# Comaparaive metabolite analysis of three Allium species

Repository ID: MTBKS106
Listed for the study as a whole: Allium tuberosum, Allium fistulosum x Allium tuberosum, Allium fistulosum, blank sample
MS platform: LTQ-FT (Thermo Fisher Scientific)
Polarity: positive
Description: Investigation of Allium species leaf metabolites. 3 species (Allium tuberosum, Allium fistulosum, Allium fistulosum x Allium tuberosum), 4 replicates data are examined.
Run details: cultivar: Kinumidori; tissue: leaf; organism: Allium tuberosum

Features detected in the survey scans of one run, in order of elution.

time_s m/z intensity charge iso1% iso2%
2772 236.185 8.4e4 - - -
2772 467.125 2.5e4 - - -
2772 596.478 2.5e4 - - -
2774 759.575 1.2e5 - - -
2774 757.529 5.5e4 - - -
2774 551.427 4.2e4 - - -
2774 335.259 2.6e4 - - -
2776 488.273 7.3e4 2 65 -
2776 969.640 3.4e4 - - -
2776 757.469 3.0e4 - - -
2776 775.466 2.7e4 - - -
2776 776.575 2.3e4 - - -
2778 539.139 2.6e4 - - -
2780 1101.703 1.3e5 1 67 -
2780 613.505 6.3e4 - - -
2782 378.040 6.0e4 - - -
2782 937.617 5.8e4 - - -
2782 957.571 4.8e4 - - -
2782 777.529 2.1e4 - - -
2782 463.112 2.1e4 - - -
2782 1070.863 2.0e4 - - -
2783 391.114 6.3e4 - - -
2783 758.557 2.7e4 - - -
2785 379.039 1.2e5 - - -
2785 619.439 3.9e4 - - -
2785 489.276 2.3e4 - - -
2785 445.176 2.3e4 - - -
2785 811.403 2.2e4 - - -
2785 641.575 2.2e4 - - -
2785 854.503 1.9e4 - - -
2787 465.122 3.3e4 - - -
2787 613.442 2.2e4 - - -
2789 371.102 5.8e4 - - -
2789 728.526 2.2e4 - - -
2789 1022.668 2.1e4 - - -
2792 235.183 8.2e4 - - -
2792 960.580 2.7e4 - - -
2794 1132.747 1.1e5 1 70 -
2794 464.125 4.8e4 - - -
2794 853.499 3.8e4 - - -
